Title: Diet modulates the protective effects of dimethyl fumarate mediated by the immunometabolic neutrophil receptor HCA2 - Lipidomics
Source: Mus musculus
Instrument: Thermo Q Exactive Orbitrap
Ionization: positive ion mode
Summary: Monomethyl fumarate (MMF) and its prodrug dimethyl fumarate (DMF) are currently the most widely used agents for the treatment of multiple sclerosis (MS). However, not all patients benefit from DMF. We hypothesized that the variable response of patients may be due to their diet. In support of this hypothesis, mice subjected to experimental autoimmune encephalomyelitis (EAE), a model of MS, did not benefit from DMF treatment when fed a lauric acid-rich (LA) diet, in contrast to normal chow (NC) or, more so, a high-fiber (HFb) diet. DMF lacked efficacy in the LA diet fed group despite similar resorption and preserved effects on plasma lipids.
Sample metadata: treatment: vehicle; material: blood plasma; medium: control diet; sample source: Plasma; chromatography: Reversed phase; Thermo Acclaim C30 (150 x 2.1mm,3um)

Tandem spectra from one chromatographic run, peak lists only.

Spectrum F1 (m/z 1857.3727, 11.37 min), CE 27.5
m/z,Height %
146.9822,65
158.7948,7
173.5857,8
184.0736,8
193.5256,9
198.0880,11
474.7959,10
552.8924,11
603.5381,18
604.5397,13
625.5208,100
626.5252,35
705.3757,13
749.5146,61
750.5159,13
770.5545,12
808.5863,58
809.5932,19

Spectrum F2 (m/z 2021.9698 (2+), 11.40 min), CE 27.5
m/z,Height %
603.5359,15
604.5334,3
625.5190,65
626.5211,18
670.0786,3
749.5119,56
750.5146,14
808.5851,100
809.5875,33
810.5875,5
1462.8489,3
1594.1808,12
1595.1730,6
1769.3074,4
1933.6428,4
2346.7461,4
2409.1570,3
3565.2124,4

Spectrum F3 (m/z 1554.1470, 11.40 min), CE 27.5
m/z,Height %
125.0000,2
184.0739,100
786.6034,5

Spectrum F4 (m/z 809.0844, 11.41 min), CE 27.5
m/z,Height %
57.0704,2
67.0548,2
71.0861,3
81.0704,3
86.0967,31
91.9526,11
95.0861,2
109.1020,2
146.9822,100
184.0739,5
465.2403,3
603.5369,18
604.5395,4
625.5182,41
626.5229,8
749.5043,7

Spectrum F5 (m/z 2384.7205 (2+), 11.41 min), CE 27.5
m/z,Height %
438.0102,5
603.5360,7
604.5437,10
625.5179,67
626.5209,28
627.5271,8
698.0070,5
749.5125,58
750.5145,31
751.5183,6
808.5848,100
809.5886,48
810.5899,17
812.5191,10
1594.1989,6
1595.2031,7
1599.1392,5
3530.5535,6

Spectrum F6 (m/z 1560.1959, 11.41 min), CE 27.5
m/z,Height %
121.4636,2
125.0005,3
131.1314,2
184.0740,100
186.3936,3
228.1829,3
294.1545,3
625.5203,5
736.6703,4
748.9457,4
1228.7046,5
1316.1965,6

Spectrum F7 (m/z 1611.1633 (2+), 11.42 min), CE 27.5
m/z,Height %
238.4390,15
591.9951,18
625.5212,65
626.5276,47
749.5079,75
750.5278,30
765.4966,22
808.5861,100
809.5923,36
825.5715,25
1389.1248,23
2195.6455,25
2591.4995,24
2900.3523,26

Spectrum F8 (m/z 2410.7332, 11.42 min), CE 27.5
m/z,Height %
184.0739,38
207.0397,14
256.5086,15
279.5640,16
603.5398,26
625.5170,100
626.5193,32
737.8798,24
749.5130,39
750.5185,20
808.5883,76
809.5843,26
865.9484,21
1506.2821,25

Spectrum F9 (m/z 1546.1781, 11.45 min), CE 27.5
m/z,Height %
124.9996,2
175.9110,2
184.0739,100
259.1410,2
272.6993,2
465.2366,3
468.8091,3
537.2740,3
641.3669,3
806.3973,3

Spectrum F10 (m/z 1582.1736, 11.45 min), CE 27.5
m/z,Height %
109.8499,6
129.8176,7
146.9823,75
153.5192,8
184.0739,100
203.6810,9
213.5421,12
220.4818,10
266.1983,10
327.3554,11
603.5395,25
613.5229,16
625.5187,80
626.5282,16
749.5137,33
808.5842,27
897.1507,17

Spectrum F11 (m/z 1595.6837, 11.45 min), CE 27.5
m/z,Height %
146.9822,79
184.0737,21
198.0895,10
465.2384,7
603.5361,28
604.5396,19
625.5182,100
626.5214,77
627.5260,5
749.5112,50
750.5149,41
751.5221,3
808.5842,42
809.5879,43
810.5937,5

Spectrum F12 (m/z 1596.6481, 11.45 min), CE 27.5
m/z,Height %
124.9998,2
146.9822,43
147.9851,2
184.0739,100
198.0896,7
603.5358,13
604.5394,12
605.5434,4
625.5186,45
626.5225,45
627.5261,17
749.5125,19
750.5146,22
751.5176,12
786.6032,3
808.5840,20
809.5878,21
810.5903,12
